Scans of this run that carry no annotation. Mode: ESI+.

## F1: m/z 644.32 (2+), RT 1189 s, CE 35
mass	rel_int (%)
813.98	100
643.92	17
813.21	16
294.56	15
456.63	12
455.89	7
471.94	7
482.89	6
324.56	5
626.97	4
553.79	4
626.31	4
812.23	4
651.93	3
487.90	3
618.16	3
568.45	3
412.07	2
814.80	2
634.16	2

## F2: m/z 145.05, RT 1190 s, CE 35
mass	rel_int (%)
144.78	100
98.93	1

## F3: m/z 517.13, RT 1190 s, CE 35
mass	rel_int (%)
498.79	100
516.92	3

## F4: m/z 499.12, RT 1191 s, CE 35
mass	rel_int (%)
498.80	100
162.72	43
318.79	43
336.80	2
144.74	2
319.96	1
163.81	1

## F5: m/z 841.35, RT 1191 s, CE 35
mass	rel_int (%)
808.94	100
678.88	60
683.87	32
647.06	13
822.86	13
669.82	7
790.88	7
804.88	6
625.95	4
651.98	4
642.88	3
772.98	2

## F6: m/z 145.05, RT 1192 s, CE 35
mass	rel_int (%)
144.64	100

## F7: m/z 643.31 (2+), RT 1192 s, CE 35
mass	rel_int (%)
643.00	100
625.00	46
625.99	41
813.04	13
610.99	10
599.97	8
520.05	8
572.84	7
612.04	6
891.58	6
811.98	5
579.08	5
615.92	4
413.93	3
762.00	3
495.94	3
912.18	3
478.66	3
463.42	2
607.67	2
986.25	2
590.06	2
591.36	2
294.46	2
477.98	2
580.02	2
416.22	1
353.83	1
396.95	1
521.13	1
412.99	1
373.75	1
295.64	1
424.71	1
942.28	1
344.91	1

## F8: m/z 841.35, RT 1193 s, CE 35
mass	rel_int (%)
808.93	100
678.84	64
683.85	30
646.96	14
822.86	8
669.74	7
652.04	7
804.85	5
791.06	5
625.94	5
642.87	3

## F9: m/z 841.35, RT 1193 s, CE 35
mass	rel_int (%)
809.95	100
679.96	45
684.92	27
679.13	20
809.14	18
648.04	11
683.91	8
823.96	6
670.93	6
792.06	5
805.98	5
647.10	5
652.97	5
627.05	4
669.91	3
643.98	3

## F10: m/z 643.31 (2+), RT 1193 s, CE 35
mass	rel_int (%)
642.92	100
626.04	65
813.24	24
812.22	23
612.09	23
624.65	15
611.11	13
554.16	11
651.36	10
985.93	7
294.75	5
479.02	5
753.40	5
590.22	5
871.18	4
318.56	4
568.06	4
555.75	4
577.57	4
472.78	4
431.87	3
599.08	3
302.98	3
485.75	3
477.92	3
194.83	3
510.53	3
556.96	3
371.65	2
450.08	2
607.56	2
459.02	2
430.83	2
300.53	2
597.79	2
397.01	2

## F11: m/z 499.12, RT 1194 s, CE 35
mass	rel_int (%)
498.78	100
162.66	44
318.80	41
336.72	2
144.72	2
319.92	1
480.87	1

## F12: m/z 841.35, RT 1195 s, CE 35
mass	rel_int (%)
808.87	100
678.88	65
683.88	35
646.96	13
822.84	7
669.79	7
790.94	6
625.98	5
651.88	5
804.91	4
643.06	2

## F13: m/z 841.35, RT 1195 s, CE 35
mass	rel_int (%)
809.99	100
679.95	44
684.94	28
679.13	18
809.33	15
648.06	12
684.03	9
791.86	7
670.81	6
823.95	4
652.95	4
647.05	4
806.05	4
627.12	3
669.88	2

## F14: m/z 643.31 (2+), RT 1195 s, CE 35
mass	rel_int (%)
643.03	100
813.01	49
626.03	28
812.07	22
624.53	19
611.03	18
611.95	8
449.92	6
478.36	5
294.69	5
492.53	3
563.86	3
519.69	3
553.68	3
616.06	3
753.34	3
375.54	3
441.17	3
486.95	3
986.30	3
225.97	2
422.88	2
619.67	2
213.74	2
463.74	2
461.98	2
431.80	2
570.92	2
470.93	2
626.81	2
287.00	2
456.71	2
237.76	2
608.03	2
622.95	2
787.94	1

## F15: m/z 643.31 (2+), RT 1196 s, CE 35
mass	rel_int (%)
813.19	100
812.10	54
456.58	14
294.72	14
590.15	12
591.15	9
611.96	9
625.98	8
552.76	5
643.02	4
650.99	4
455.84	4
324.64	4
457.52	4
486.62	3
553.58	3
634.28	2
294.10	2
753.10	2
295.72	2

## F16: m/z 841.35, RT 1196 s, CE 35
mass	rel_int (%)
808.88	100
678.84	62
683.87	34
646.90	14
669.82	7
790.97	6
804.97	5
626.07	5
651.98	5
822.89	4
643.00	2

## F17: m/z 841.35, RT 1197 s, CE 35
mass	rel_int (%)
810.00	100
680.03	54
684.91	31
809.39	27
679.06	16
647.93	13
683.88	9
670.90	7
792.03	6
647.14	5
805.97	5
627.10	5
823.90	5
652.94	4
644.01	3
669.72	2

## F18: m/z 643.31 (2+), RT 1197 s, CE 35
mass	rel_int (%)
642.94	100
812.13	31
626.08	29
813.06	28
612.08	26
611.02	25
625.05	16
455.97	6
591.17	6
598.83	5
294.33	5
614.93	4
590.11	4
583.94	3
627.60	3
634.58	3
490.80	2
568.37	2
456.61	2
431.92	2
479.12	2
481.80	2
499.26	2
194.96	2
457.71	2
558.13	2
679.41	2
296.04	2
450.71	2
386.66	2
986.19	2
603.02	1
771.05	1
467.88	1
465.86	1
593.09	1

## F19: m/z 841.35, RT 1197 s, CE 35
mass	rel_int (%)
810.99	100
680.94	39
685.93	21
680.11	19
810.32	14
685.06	12
649.02	10
678.89	7
648.18	5
671.85	5
806.87	5
654.03	4
824.87	4
793.05	4
628.05	4
683.92	3
647.12	3
645.02	2
808.91	2
670.81	2

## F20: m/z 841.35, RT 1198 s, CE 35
mass	rel_int (%)
808.86	100
678.86	62
683.93	32
646.99	14
669.83	7
651.89	6
790.97	6
804.96	5
822.88	5
625.99	5
643.00	3

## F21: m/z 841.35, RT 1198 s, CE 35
mass	rel_int (%)
809.96	100
679.92	52
684.92	28
809.08	18
678.89	13
647.96	12
683.88	9
791.83	6
670.79	5
647.07	5
805.99	5
823.97	4
652.99	4
627.06	4
644.02	3
626.04	2

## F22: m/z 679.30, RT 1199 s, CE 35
mass	rel_int (%)
646.91	100
521.84	21
643.00	8
507.87	7
628.97	5
660.82	5
464.03	4
603.05	3
400.83	3
432.86	3
647.93	3
618.99	3
489.83	2

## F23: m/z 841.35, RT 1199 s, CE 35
mass	rel_int (%)
810.88	100
680.89	37
685.85	24
680.04	14
649.02	10
684.91	8
678.91	5
792.97	5
806.82	4
824.98	4
628.04	4
653.96	4
671.91	3
647.91	3
832.75	3
683.85	3
670.92	2
653.12	2

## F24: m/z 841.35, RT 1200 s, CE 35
mass	rel_int (%)
808.85	100
678.90	68
683.90	31
646.90	14
669.84	8
804.93	5
652.11	5
791.03	4
625.96	4
823.03	4
643.04	3

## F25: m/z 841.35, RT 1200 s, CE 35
mass	rel_int (%)
810.03	100
679.96	49
684.91	29
809.40	20
679.00	14
648.03	11
683.92	6
791.94	6
670.90	6
805.87	5
823.90	5
627.09	4
652.91	4
647.02	4
670.04	3
604.03	2
644.05	2

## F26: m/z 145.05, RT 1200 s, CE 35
mass	rel_int (%)
144.78	100
108.86	1
135.08	1

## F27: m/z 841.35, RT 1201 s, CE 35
mass	rel_int (%)
810.90	100
681.03	40
685.91	20
680.09	17
648.92	10
685.06	8
678.90	6
792.97	5
824.88	5
806.97	5
671.96	5
832.73	4
654.00	4
684.11	3
647.99	3
628.09	3
671.07	2

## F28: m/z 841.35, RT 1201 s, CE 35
mass	rel_int (%)
808.91	100
678.88	67
683.92	34
647.02	13
669.98	6
791.05	6
626.05	5
651.97	5
804.88	4
822.87	4
642.90	3
602.95	2

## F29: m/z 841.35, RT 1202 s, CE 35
mass	rel_int (%)
809.95	100
679.90	52
684.89	25
808.91	18
678.88	17
683.88	12
648.04	11
670.76	6
646.98	6
792.10	5
653.07	5
823.95	4
806.04	4
627.13	4
651.92	2
643.93	2
625.94	2
669.77	2

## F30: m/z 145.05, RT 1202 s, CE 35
mass	rel_int (%)
144.68	100

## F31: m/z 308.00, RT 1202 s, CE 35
mass	rel_int (%)
307.68	100
265.69	1
289.84	1

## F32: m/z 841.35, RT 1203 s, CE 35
mass	rel_int (%)
808.85	100
678.89	72
683.94	34
647.00	16
669.80	7
822.83	5
791.06	5
804.89	5
651.99	5
625.97	4
642.95	2
765.07	2

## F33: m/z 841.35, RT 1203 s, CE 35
mass	rel_int (%)
809.91	100
679.95	50
684.94	30
809.12	27
679.12	24
648.04	14
683.87	9
805.88	6
791.98	6
823.85	6
670.89	6
652.99	5
646.97	5
627.00	4
832.05	3
669.75	3
644.07	3
626.01	2

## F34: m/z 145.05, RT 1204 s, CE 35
mass	rel_int (%)
144.78	100
133.87	1

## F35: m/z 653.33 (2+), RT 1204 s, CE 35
mass	rel_int (%)
593.20	100
831.86	82
653.12	79
832.97	46
592.56	37
623.70	30
456.50	29
473.05	27
670.06	21
594.17	20
294.55	19
643.87	18
491.13	17
562.66	16
635.98	15
572.91	12
476.73	11
607.70	11
815.50	11
814.66	10
621.89	9
557.38	8
609.82	7
635.12	7
472.30	7
637.63	7
671.20	7
813.94	6
481.89	6
441.97	5
482.84	5
529.14	5
533.45	4
836.18	4
455.36	4
193.79	4

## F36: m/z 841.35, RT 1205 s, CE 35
mass	rel_int (%)
808.93	100
678.84	68
683.92	32
647.04	14
822.87	7
669.74	6
804.85	6
626.10	5
791.00	4
651.94	4
642.90	3

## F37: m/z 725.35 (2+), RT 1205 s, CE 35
mass	rel_int (%)
976.20	100
814.18	32
977.17	30
456.36	17
294.69	9
324.52	7
634.87	7
815.25	6
975.41	5
457.19	4
568.11	3
716.21	2
457.94	2
725.37	2
707.96	2
754.71	2

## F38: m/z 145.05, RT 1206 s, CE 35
mass	rel_int (%)
144.68	100
127.95	1

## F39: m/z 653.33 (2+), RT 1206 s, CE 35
mass	rel_int (%)
593.20	100
831.94	74
653.04	68
473.12	37
833.03	35
592.59	28
594.13	20
563.31	12
294.57	12
607.95	12
669.70	12
441.89	11
624.06	10
413.06	10
606.96	9
623.38	9
491.08	9
644.07	6
635.78	6
456.54	5
621.94	5
647.36	5
610.80	5
813.90	5
564.09	5
631.34	4
556.64	4
416.00	4
572.52	4
481.06	4
755.59	4
503.96	4
460.84	4
505.27	4
473.89	3
455.92	3

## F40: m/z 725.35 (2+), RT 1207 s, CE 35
mass	rel_int (%)
976.16	100
977.28	36
456.30	27
814.16	26
294.70	12
815.16	7
725.13	6
553.73	6
486.43	5
635.07	4
324.19	4
324.85	4
568.82	4
707.25	3
633.92	3

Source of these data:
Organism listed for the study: Solanum lycopersicum
MS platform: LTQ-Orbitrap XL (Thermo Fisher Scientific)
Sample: organism: Solanum lycopersicum; ecotype: Micro-Tom; cultivar: Micro-Tom; dev stage: stage 4 fruit; tissue: fruit
Study: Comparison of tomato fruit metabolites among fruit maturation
